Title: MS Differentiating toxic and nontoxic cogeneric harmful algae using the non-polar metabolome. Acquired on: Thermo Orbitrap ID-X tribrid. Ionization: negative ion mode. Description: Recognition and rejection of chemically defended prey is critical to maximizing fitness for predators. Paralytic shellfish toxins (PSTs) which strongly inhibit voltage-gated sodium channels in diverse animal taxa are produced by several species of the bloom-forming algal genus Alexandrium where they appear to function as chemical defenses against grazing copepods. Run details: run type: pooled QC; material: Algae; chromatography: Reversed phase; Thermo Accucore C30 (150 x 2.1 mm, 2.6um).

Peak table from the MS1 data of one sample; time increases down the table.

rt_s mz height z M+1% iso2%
127 423.007 1.8e5 - - -
127 597.400 1.8e5 - - -
127 599.416 1.6e5 - - -
127 501.287 1.6e5 - - -
127 593.405 1.6e5 - - -
127 725.484 1.6e5 - - -
127 399.348 1.5e5 - - -
127 1041.451 1.2e5 - - -
127 367.231 1.2e5 - - -
127 841.439 1.1e5 - - -
127 571.421 1.1e5 - - -
127 387.026 9.1e4 - - -
128 525.381 4.9e5 1 42 -
128 465.359 4.8e5 1 36 -
128 541.376 2.2e5 - - -
128 391.252 2.0e5 - - -
128 875.560 1.7e5 1 83 -
128 653.427 1.4e5 - - -
128 489.261 1.3e5 - - -
128 640.451 1.1e5 - - -
128 875.444 1.1e5 - - -
128 685.453 9.9e4 - - -
128 489.336 9.8e4 - - -
128 1265.983 9.7e4 - - -
128 456.342 8.9e4 - - -
128 662.346 4.3e5 1 40 -
128 423.291 4.0e5 1 45 -
128 583.421 3.7e5 - - -
128 527.396 3.4e5 1 23 -
128 859.451 3.0e5 1 47 -
128 551.397 2.7e5 - - -
128 719.140 2.3e5 1 40 -
128 421.332 2.2e5 1 45 -
128 761.425 2.1e5 - - -
128 710.505 2.1e5 - - -
128 627.447 2.0e5 - - -
128 791.426 1.9e5 - - -
128 502.199 1.9e5 - - -
128 613.432 1.7e5 - - -
128 485.349 1.6e5 - - -
128 439.286 1.6e5 - - -
128 669.184 1.6e5 - - -
128 681.458 1.5e5 - - -
128 639.388 1.5e5 - - -
128 596.424 1.5e5 - - -
128 285.207 1.4e5 - - -
128 683.437 1.0e5 - - -
128 723.469 1.0e5 - - -
128 725.521 9.8e4 - - -
128 652.451 9.1e4 - - -
128 549.381 8.8e4 - - -
128 642.467 8.7e4 - - -
129 553.412 5.1e5 1 35 -
129 523.401 4.9e5 - - -
129 879.478 4.6e5 1 57 -
129 495.370 4.5e5 1 40 -
129 854.543 4.1e5 1 62 -
129 523.305 3.8e5 - - -
129 569.405 3.6e5 1 40 -
129 609.437 3.6e5 1 33 -
129 485.385 3.6e5 1 44 -
129 625.432 3.3e5 1 27 -
129 353.306 3.3e5 - - -
129 471.370 3.2e5 1 30 -
129 555.390 3.0e5 - - -
129 653.463 3.0e5 - - -
129 579.426 2.9e5 - - -
129 401.270 2.3e5 - - -
129 523.365 2.3e5 1 43 -
129 537.381 2.1e5 1 51 -
129 513.381 2.0e5 1 41 -
129 521.386 1.8e5 - - -
129 655.442 1.8e5 - - -
129 424.351 1.7e5 - - -
129 452.347 1.7e5 - - -
129 542.416 1.7e5 - - -
129 695.474 1.7e5 - - -
129 623.416 1.6e5 - - -
129 669.458 1.6e5 - - -
129 607.421 1.5e5 - - -
129 854.491 1.4e5 - - -
129 751.500 1.4e5 - - -
129 667.443 1.4e5 1 60 -
129 737.485 1.4e5 - - -
129 421.275 1.3e5 - - -
129 585.437 1.3e5 - - -
129 558.192 1.3e5 - - -
129 783.526 1.3e5 - - -
129 729.404 1.1e5 - - -
129 707.474 9.3e4 - - -
129 159.979 9.3e4 - - -
129 668.482 9.1e4 - - -
129 509.386 5.2e5 - - -
129 581.405 3.5e5 1 32 -
129 475.268 3.3e5 1 35 -
129 501.267 2.8e5 - - -
129 565.410 2.8e5 1 36 -
129 413.364 2.7e5 1 38 -
129 639.447 2.5e5 - - -
129 719.257 2.4e5 1 72 -
